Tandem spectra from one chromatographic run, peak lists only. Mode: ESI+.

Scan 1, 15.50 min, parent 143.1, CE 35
125.2;100 102.2;20 122.0;6 97.3;6 122.8;3

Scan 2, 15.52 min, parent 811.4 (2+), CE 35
736.7;100 680.3;82 737.4;41 1165.5;23 788.5;23
666.2;16 722.7;15 793.7;11 1164.5;10 1222.5;9
1066.5;8 1166.6;6 728.4;6 1221.6;6 666.9;5
727.7;5 723.5;5 1065.5;5 794.7;4 995.4;3
802.0;3

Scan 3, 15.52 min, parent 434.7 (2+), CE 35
543.2;100 331.2;90 538.2;74 326.2;68 328.8;11
226.2;8 308.1;7 544.2;7 656.2;7 382.2;5
213.1;5 313.2;4 425.8;3 327.3;3

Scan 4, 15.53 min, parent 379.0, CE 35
311.0;100 310.0;32

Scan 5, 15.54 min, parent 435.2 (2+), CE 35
331.2;100 543.3;97 538.1;72 326.1;62 544.3;24
332.2;15 539.1;14 328.7;11 327.2;10 226.2;7
313.3;6 425.9;6 382.2;5 416.9;5 298.2;5
213.1;4 656.2;3

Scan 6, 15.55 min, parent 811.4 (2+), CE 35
737.0;100 680.3;56 788.5;18 736.4;16 1165.5;15
666.2;12 722.8;11 793.7;11 1164.5;9 1222.5;8
1066.5;8 728.3;7 1065.5;4 666.9;4 1166.6;4
681.5;3

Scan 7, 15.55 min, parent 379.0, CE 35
311.0;100 310.0;30

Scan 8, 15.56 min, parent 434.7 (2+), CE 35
543.2;100 331.2;86 538.1;68 326.1;65 328.7;13
226.3;9 544.3;7 313.3;7 308.1;7 656.3;6
382.3;5 213.2;5 763.2;4

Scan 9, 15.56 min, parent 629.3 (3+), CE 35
817.5;100 599.7;50 899.1;47 590.4;16 703.3;12
545.3;7 788.8;7 760.5;6 779.9;5 789.4;5
731.8;4 601.7;3 600.7;3

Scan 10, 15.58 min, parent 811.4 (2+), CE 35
737.0;100 680.4;53 1165.6;21 788.4;19 736.3;15
722.7;13 666.2;12 1164.6;10 679.8;8 1066.5;7
794.0;7 723.4;7 1065.7;6 1222.5;6 1166.6;5
789.1;5 738.0;5 793.2;4 681.4;4 728.6;4
727.8;4

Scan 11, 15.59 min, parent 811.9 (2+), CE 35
737.5;100 681.0;44 736.6;32 788.9;20 680.2;20
1166.6;14 667.0;14 723.3;13 1165.5;12 794.0;10
666.2;8 1067.5;7 1164.6;7 1223.5;5 1222.5;5
728.2;4 1066.5;4 722.7;4 1167.6;4 794.9;3
1065.4;3 728.9;3 789.6;3

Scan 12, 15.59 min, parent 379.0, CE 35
311.0;100 310.0;32

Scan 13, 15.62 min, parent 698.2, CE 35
671.7;100 635.0;89 681.5;72 652.6;62 244.1;54
536.2;51 359.0;38 664.7;30 488.8;28 455.1;28
623.5;26 389.3;25 465.6;21 430.5;16 566.2;16
675.4;15 512.4;13 655.3;13 664.1;12 559.7;10
380.2;10 564.2;8 391.3;6 594.1;6 262.5;5
552.4;5 499.9;4

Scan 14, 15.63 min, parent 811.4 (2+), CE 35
737.0;100 680.5;51 788.5;25 1165.4;16 736.3;15
722.8;13 793.6;13 679.7;10 1066.5;9 666.1;9
737.9;6 1222.6;6 1164.3;6 728.0;6 1221.8;5
1065.6;4 1166.5;4 666.8;4 681.3;4

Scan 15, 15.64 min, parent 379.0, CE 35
311.0;100 310.0;29

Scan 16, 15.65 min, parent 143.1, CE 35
125.2;100 102.1;17 97.3;6 115.2;4 122.6;4

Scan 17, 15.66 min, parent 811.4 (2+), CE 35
736.9;100 680.2;49 788.3;16 1165.5;15 666.1;12
681.0;10 722.8;10 793.5;9 789.0;7 1164.5;7
728.0;6 1066.5;5 723.4;5 1065.4;4 1166.5;4
1222.6;4 666.9;4

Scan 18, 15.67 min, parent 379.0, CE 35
310.9;100 310.1;40

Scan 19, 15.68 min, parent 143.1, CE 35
125.2;100 102.2;16 97.2;4 115.3;3 122.8;3

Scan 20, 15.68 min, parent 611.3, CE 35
450.2;100 399.2;85 449.2;71 398.2;70 579.3;46
397.2;39 448.1;19 438.2;12 366.3;10 367.3;10
195.2;10 196.2;10 437.1;8 365.2;8 369.4;8
370.3;7 593.3;7 237.2;6 236.2;6 578.5;6
436.1;6 594.3;6 337.1;5 197.2;5 368.3;4
414.2;3

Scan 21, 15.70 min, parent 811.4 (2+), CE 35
736.7;100 680.2;49 737.4;40 788.5;21 1165.6;19
722.9;18 680.9;13 666.2;12 794.1;10 1222.5;8
1164.6;8 1066.5;8 728.0;7 1166.5;7 793.2;5
1065.5;4 1223.5;4 666.8;4 1221.5;4 308.1;3

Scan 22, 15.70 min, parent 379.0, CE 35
311.0;100 310.2;46

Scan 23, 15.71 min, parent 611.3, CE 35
450.3;100 399.2;95 449.3;82 398.3;69 579.3;37
397.3;36 448.3;26 438.3;15 366.3;14 195.1;14
367.3;13 437.2;10 196.2;9 578.4;8 370.1;8
593.0;7 368.4;7 236.1;6 369.3;6 197.2;5
436.3;5 237.2;5 365.2;4 174.2;4 594.3;3
355.3;3

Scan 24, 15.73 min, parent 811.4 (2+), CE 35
736.8;100 680.2;45 737.4;29 1165.5;18 788.3;18
666.3;17 722.8;14 680.9;12 793.6;11 1164.6;9
1222.6;9 723.5;7 789.1;7 1066.5;7 1166.7;7
1065.6;4 728.6;4 802.0;4 308.2;4 727.7;3
995.4;3 681.5;3 1223.6;3 1221.6;3

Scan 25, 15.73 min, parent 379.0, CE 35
310.9;100 309.9;29

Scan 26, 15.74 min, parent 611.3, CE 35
450.2;100 399.2;79 449.3;66 398.3;65 579.3;43
397.2;28 448.3;28 366.2;14 195.2;13 438.3;11
578.5;11 437.2;11 370.2;10 367.3;10 196.2;9
436.2;7 369.2;7 593.2;6 594.2;5 236.4;5
237.3;4 365.2;4 197.3;4 368.4;4 338.1;4
224.2;4 174.3;3 434.9;3

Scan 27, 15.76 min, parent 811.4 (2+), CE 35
736.7;100 680.2;55 737.5;41 788.6;33 681.0;20
1165.5;18 666.4;18 722.7;13 793.7;10 1066.4;10
1164.5;10 1222.5;10 728.0;8 1166.5;5 1065.4;5
723.5;5 1221.5;4 1223.5;4 994.4;4 995.4;3
794.4;3

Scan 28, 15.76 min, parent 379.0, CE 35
311.0;100 310.1;40

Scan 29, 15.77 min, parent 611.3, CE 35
450.2;100 399.3;90 449.2;76 398.3;71 397.3;41
579.2;36 448.2;23 195.2;16 438.2;15 367.2;13
593.2;11 370.2;11 437.1;10 196.2;10 369.2;9
366.3;8 236.1;8 436.2;8 368.4;6 601.8;6
594.3;5 578.1;5 197.2;4 237.2;4 365.2;4
561.3;4 562.2;3

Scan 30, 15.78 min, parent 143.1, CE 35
125.1;100 102.2;22 122.5;8 97.3;5

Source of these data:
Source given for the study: Spinacia oleracea
Instrument: LTQ-FT (Thermo Fisher Scientific)
Run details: cultivar: Kurohaminstarland; organism: Spinacia oleracea; tissue: leaf
Project: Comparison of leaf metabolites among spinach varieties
